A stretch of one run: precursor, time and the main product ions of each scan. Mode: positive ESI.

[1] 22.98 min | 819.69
413.14;106  419.15;30  461.34;139  570.22;39  595.70;87  617.27;338  618.54;94  620.66;94  623.61;999  671.11;104  698.90;162  721.27;33  772.55;228  794.76;65  804.33;91  809.53;220  819.33;325  820.02;51

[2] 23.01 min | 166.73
119.78;163  134.45;54  148.09;37  148.85;999  150.04;46  152.42;133  162.74;48  166.76;101

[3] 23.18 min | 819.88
365.35;312  517.19;780  518.87;178  623.98;567  664.90;880  691.69;541  729.97;238  738.07;584  754.76;999  759.81;313  812.62;323  819.81;396

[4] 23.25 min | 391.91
112.64;68  148.85;999  166.62;488  180.65;59  259.84;150  260.51;381  278.62;998

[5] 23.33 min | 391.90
112.59;40  148.87;804  162.84;48  166.65;366  258.96;41  259.77;89  260.44;292  278.59;999

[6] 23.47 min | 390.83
112.36;47  148.85;999  162.88;34  166.62;505  180.50;62  260.37;207  278.64;791

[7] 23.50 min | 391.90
112.62;30  148.84;947  166.66;395  259.18;50  260.36;425  278.60;999

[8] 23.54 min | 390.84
112.42;51  148.83;999  166.63;475  180.66;56  260.30;201  278.59;712

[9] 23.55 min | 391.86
112.47;33  148.87;815  162.82;37  166.67;384  180.54;49  259.53;35  260.41;337  278.61;999

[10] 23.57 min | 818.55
458.63;139  486.85;629  492.13;316  634.82;284  642.23;999  726.58;140  739.12;525  799.01;290  800.37;246

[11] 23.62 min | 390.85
112.49;35  148.84;999  162.84;57  166.61;475  180.63;42  260.29;170  277.98;34  278.67;686

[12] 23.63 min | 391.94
112.48;57  148.84;858  149.91;37  165.73;32  166.62;436  180.56;34  260.36;422  278.56;999  279.54;40

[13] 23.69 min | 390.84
112.46;40  148.84;999  162.83;33  166.02;42  166.65;443  180.62;45  260.26;206  278.64;757

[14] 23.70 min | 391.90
112.37;53  148.84;934  149.83;36  162.84;33  166.69;427  180.64;40  259.36;74  260.35;500  278.61;999

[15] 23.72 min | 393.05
112.61;37  113.66;51  121.74;42  148.85;722  149.86;679  150.79;270  163.82;41  166.75;378  167.78;303  180.73;34  260.39;321  261.43;551  262.48;126  278.64;485  279.65;999  280.67;234

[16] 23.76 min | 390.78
112.66;32  148.83;999  162.94;41  166.01;50  166.68;446  180.70;47  259.78;49  260.46;123  278.61;704

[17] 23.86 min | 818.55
421.23;146  434.19;59  559.58;220  565.60;999  669.46;530  692.28;254  763.91;71  776.11;567  797.82;145  800.37;410  801.58;124  818.49;963

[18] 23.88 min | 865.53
333.71;35  334.56;104  347.82;37  352.42;69  366.58;37  379.97;72  474.90;999  476.04;38  487.65;44  488.92;77  489.99;80  490.89;138  491.97;355  492.70;81  504.28;95  505.06;35  506.01;608  506.65;345

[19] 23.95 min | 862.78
248.80;128  397.58;62  478.64;63  704.14;72  818.91;586  837.36;105  861.13;999  862.87;47

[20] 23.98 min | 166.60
119.84;125  120.95;62  132.54;65  134.65;311  148.74;999  149.89;49  152.37;138  162.77;44  166.92;126

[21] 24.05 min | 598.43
242.85;49  298.80;62  305.87;87  354.34;51  355.18;90  361.42;64  362.31;173  410.75;47  411.46;47  417.81;269  418.57;110  467.08;45  468.11;52  485.60;205  541.72;999  578.86;47  579.81;48  598.25;143

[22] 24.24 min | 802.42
428.37;999  698.70;301  728.48;895  786.00;365

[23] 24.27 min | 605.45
425.65;159  426.30;42  437.00;47  493.14;420  549.10;999  549.70;197  595.00;166  605.15;326

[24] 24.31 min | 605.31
313.61;43  369.52;59  409.97;32  425.62;153  436.83;34  493.04;434  493.74;43  549.18;999  594.92;131  605.13;253

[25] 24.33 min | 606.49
426.23;69  484.31;35  493.47;230  494.14;37  549.67;999  596.11;31  606.25;334

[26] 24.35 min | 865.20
316.67;32  334.47;139  348.47;35  352.32;72  365.72;46  366.50;56  380.27;91  394.42;58  474.89;776  489.86;41  491.23;99  492.12;351  503.88;31  504.85;81  505.88;460  506.55;490  707.01;33  865.06;999

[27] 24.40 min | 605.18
369.42;51  409.93;44  418.28;56  425.59;235  440.96;39  492.96;447  549.07;999  594.85;130  605.10;189

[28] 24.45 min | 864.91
316.89;69  334.65;282  348.58;84  351.99;144  362.69;86  366.48;69  474.26;128  474.90;905  483.92;53  489.64;69  490.54;63  491.57;221  492.24;447  505.60;472  506.40;565  710.63;83  847.40;61  865.17;999

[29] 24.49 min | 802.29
505.75;277  507.13;291  689.15;999  738.28;366  763.60;936  785.04;73  787.05;420

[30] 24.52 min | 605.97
369.87;42  418.97;45  425.79;276  493.24;362  549.10;999  549.71;757  595.02;137  595.92;42

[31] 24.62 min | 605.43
369.70;48  410.03;37  425.80;201  493.13;408  549.20;999  594.90;199  595.94;31  605.13;286

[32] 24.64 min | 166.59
106.43;30  119.77;437  120.67;36  133.73;51  134.65;151  147.30;122  148.77;999  151.62;44  152.30;47  166.74;310

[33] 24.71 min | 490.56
241.92;45  266.59;673  280.64;47  298.41;66  378.04;207  378.73;999  394.16;62  404.84;72  409.38;120  410.15;360  417.92;136  433.01;46  434.23;77  441.09;54  444.03;50  458.96;56  469.10;54  490.47;43

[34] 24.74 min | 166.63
119.73;237  120.51;137  133.59;85  134.54;214  148.21;33  148.82;999  151.63;43  152.39;278  166.70;436

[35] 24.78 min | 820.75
414.64;466  522.73;330  526.94;556  625.82;468  631.09;930  670.39;506  686.60;760  708.08;395  708.83;602  714.03;421  732.58;999  735.31;470  755.07;697  774.96;417  776.88;675  787.55;367  788.92;820  798.43;399

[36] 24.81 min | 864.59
334.66;59  348.47;114  351.47;56  352.40;135  366.51;48  379.31;49  474.82;894  484.31;151  485.89;73  487.29;95  490.58;79  491.64;194  492.43;335  505.28;151  506.25;999  734.62;64  766.30;49  787.90;50

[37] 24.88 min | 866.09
334.75;58  348.73;61  352.16;68  362.72;61  380.18;94  474.95;793  475.96;397  488.58;53  489.85;88  491.05;240  492.17;496  493.30;136  504.67;115  505.62;268  506.39;999  507.44;262  690.84;62  866.19;985

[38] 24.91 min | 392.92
112.47;72  113.59;58  148.85;888  149.87;498  150.82;41  162.91;64  163.85;51  165.92;31  166.66;478  167.72;209  168.68;63  259.03;34  260.12;226  261.34;565  278.61;425  279.65;999  280.81;68  380.01;32

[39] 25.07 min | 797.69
375.54;342  407.57;197  574.88;919  602.64;511  657.01;40  692.44;428  709.54;218  715.81;551  759.63;639  768.86;216  786.71;605  788.57;201  797.92;999

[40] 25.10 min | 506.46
302.50;387  309.86;515  311.59;438  344.09;342  376.39;645  392.55;390  393.69;765  409.37;999  420.83;873  425.99;981  432.40;398  434.37;844  446.73;798  448.92;356  463.21;818  470.89;362  482.55;350  497.21;561

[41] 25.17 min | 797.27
437.98;242  530.73;305  574.79;171  590.48;434  602.66;115  621.68;285  660.38;999  716.39;60  725.79;615  739.43;376  759.86;193  761.13;80  795.02;429  797.10;711

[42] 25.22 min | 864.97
312.61;52  334.46;130  352.18;100  362.74;72  366.25;169  378.30;170  474.83;999  485.65;85  488.29;143  490.84;146  492.12;896  502.87;51  504.13;84  505.57;584  506.28;594  714.51;91  764.01;90  865.03;695

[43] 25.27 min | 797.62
369.27;194  493.94;999  549.77;184  573.82;315  582.95;166  589.63;221  596.76;952  601.44;505  618.36;667  685.18;412  717.43;183  743.83;860  797.88;539

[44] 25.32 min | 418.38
301.70;104  305.35;221  306.20;143  313.42;43  320.65;83  361.40;122  362.43;77  376.73;999  385.67;284  386.83;290  407.25;242

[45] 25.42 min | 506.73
168.32;421  189.54;476  193.54;373  202.86;243  310.92;188  338.12;211  361.87;173  391.88;239  402.32;660  427.05;285  428.94;603  434.40;383  460.63;351  490.02;219  492.06;331  500.92;206  501.77;999  506.78;945

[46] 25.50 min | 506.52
253.35;375  315.29;380  348.46;750  349.42;526  366.06;405  377.38;409  390.53;558  393.31;532  394.46;884  409.87;396  425.57;874  434.91;350  436.57;397  457.71;336  465.09;408  496.85;342  499.50;999  506.80;912

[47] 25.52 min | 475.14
316.85;88  333.52;46  334.60;529  348.63;142  350.83;57  351.68;168  352.38;490  361.73;64  362.81;452  365.47;71  366.32;512  376.61;49  380.23;870  394.23;536  418.36;40  425.00;42  425.89;37  474.92;999

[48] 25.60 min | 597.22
186.50;83  242.44;124  249.69;130  305.54;286  353.85;134  354.63;263  361.61;530  410.37;174  417.71;660  466.74;174  483.93;94  484.99;472  498.09;278  541.09;999  578.85;256  580.10;83  595.42;84  597.22;93

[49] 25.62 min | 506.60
262.58;272  280.64;222  298.30;171  310.65;115  311.85;238  336.20;231  349.09;121  369.77;155  376.50;230  390.77;158  416.76;359  439.03;131  442.05;999  458.85;200  460.96;206  474.65;128  476.10;381  506.76;376

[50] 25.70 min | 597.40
305.74;230  353.75;49  354.72;185  361.66;264  362.40;59  410.46;199  411.08;91  417.53;560  418.20;93  466.62;91  480.42;55  484.01;51  484.90;234  498.23;108  541.14;999  578.87;215  579.81;51  597.04;272

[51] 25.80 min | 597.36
249.38;125  298.49;94  305.65;249  354.53;325  361.72;661  410.63;253  417.57;794  418.23;168  466.84;213  480.58;176  484.88;337  485.52;165  498.26;215  541.06;999  541.68;422  578.86;321  595.08;99  597.13;160

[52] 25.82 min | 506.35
146.96;407  186.00;605  204.06;999  290.91;419  334.77;683  348.83;632  354.87;744  364.46;406  368.30;462  376.38;610  384.68;648  390.91;662  393.77;658  394.68;467  429.75;439  434.21;884  442.82;485  461.04;593

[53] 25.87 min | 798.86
536.83;92  618.54;208  729.51;344  730.88;306  761.28;54  798.47;999

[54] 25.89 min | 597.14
242.50;142  249.50;140  298.36;416  305.60;335  353.99;82  354.69;315  361.53;486  386.35;110  409.11;94  417.59;888  466.73;164  483.81;110  484.92;423  498.28;376  541.02;999  578.92;479  595.04;89  597.16;111

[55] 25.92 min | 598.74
243.11;42  250.31;31  298.72;33  299.91;36  305.76;36  306.78;53  362.25;166  363.02;56  410.50;56  411.54;60  417.99;174  418.78;164  467.74;57  485.44;102  486.16;93  541.95;999  542.70;108  580.82;46

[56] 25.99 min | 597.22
242.38;115  249.62;108  298.40;106  305.47;117  354.19;146  361.61;312  370.67;64  410.19;102  417.50;390  466.02;64  466.76;95  485.02;286  497.95;64  498.95;66  540.96;999  541.72;66  578.94;235  596.97;111

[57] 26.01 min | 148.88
72.83;63  116.51;999  129.72;154  133.16;56  134.40;257  148.78;937

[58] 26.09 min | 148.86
102.04;35  115.85;158  116.55;999  134.42;369  148.81;852

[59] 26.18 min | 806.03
413.87;707  415.01;999  475.09;314  490.53;334  502.31;123  505.64;450  577.36;273  609.78;127  611.75;342  625.77;855  658.73;563  681.60;796  684.67;633  698.27;113  758.98;253  760.13;80  806.07;95

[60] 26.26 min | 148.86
73.88;40  104.53;38  116.44;999  129.72;50  133.60;31  134.46;324  148.76;768

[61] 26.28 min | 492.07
185.34;123  266.59;223  298.26;89  334.33;95  352.21;101  361.44;273  366.23;106  378.71;999  379.60;234  394.53;107  396.94;158  405.97;167  409.69;145  410.46;91  411.29;293  417.63;415  425.56;173  437.64;170

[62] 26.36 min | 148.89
116.47;786  134.42;208  146.16;79  148.76;999

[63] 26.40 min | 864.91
334.63;212  348.49;95  351.50;151  352.24;75  366.17;368  474.84;999  480.07;92  487.45;74  490.13;80  491.50;106  492.50;639  506.12;910  506.75;127  803.37;123  832.27;133  843.97;86  848.41;101  865.15;799

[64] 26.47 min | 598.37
249.64;77  298.48;158  305.81;144  306.56;107  354.52;94  355.65;91  361.89;277  362.64;65  411.01;147  417.52;157  418.42;278  466.81;63  484.74;83  485.59;292  541.51;999  542.13;432  578.81;75  598.21;151

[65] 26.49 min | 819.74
509.19;170  534.03;603  597.46;196  624.27;999  638.70;511  639.80;610  673.02;177  674.85;198  693.93;46  704.52;224  724.47;105  761.10;236  807.02;198

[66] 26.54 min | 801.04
427.30;478  620.56;999  641.98;84  652.14;299  654.80;34  764.63;179  785.66;170  801.28;268

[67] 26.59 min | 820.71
289.44;91  412.74;198  450.07;97  579.34;136  597.08;288  607.06;37  625.18;206  656.74;139  672.02;212  714.64;411  761.82;46  762.45;56  768.69;340  796.02;277  798.35;189  801.95;145  818.91;274  820.47;999

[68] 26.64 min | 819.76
248.35;94  511.27;319  567.76;263  654.11;166  676.28;158  702.02;710  753.89;313  761.27;92  772.87;503  800.65;156  820.12;999

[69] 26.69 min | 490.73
266.50;534  280.73;53  284.17;58  298.15;62  321.65;39  370.59;30  377.90;58  378.71;999  394.88;33  396.14;42  409.74;78  410.36;245  418.43;33  425.26;79  426.05;89  447.14;40  449.99;38  491.00;147

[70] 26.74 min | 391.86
112.54;76  148.85;999  149.73;48  166.64;434  180.45;38  258.82;34  259.54;46  260.40;341  278.61;963  279.65;44

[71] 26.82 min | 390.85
112.51;38  148.86;999  162.80;38  166.61;495  260.31;192  278.62;745

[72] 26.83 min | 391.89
112.51;45  148.87;821  162.87;49  166.65;340  259.61;64  260.42;383  278.61;999

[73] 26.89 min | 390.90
148.85;999  162.92;35  166.64;491  180.69;31  259.89;59  260.50;159  277.51;33  278.62;767

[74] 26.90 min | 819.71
373.30;283  429.91;96  447.34;65  490.87;208  623.97;516  638.37;115  730.19;62  740.00;380  752.28;231  773.34;160  781.53;67  783.97;145  789.20;176  795.98;244  819.41;999

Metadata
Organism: Pseudomonas aeruginosa
Instrument: LCQ Advantage
Preparation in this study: Culture extracts fractionated into seven fractions (A-G), each run in triplicate; LC-MS/MS on an LCQ Advantage ion trap.
Study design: Pseudomonas aeruginosa PA14 was grown with or without the bile acid taurolithocholic acid (TLCA) to see how it alters specialized metabolism. Extracts were separated into fractions A-G and analysed by tandem MS, with media-only and media plus TLCA controls.
Strain: PA14
Treatment: untreated
Project: Biofilm inhibitor taurolithocholic acid alters colony morphology, specialized metabolism, and virulence of Pseudomonas aeruginosa
Tags: Bile acids, biofilms, taurolithocholic acid
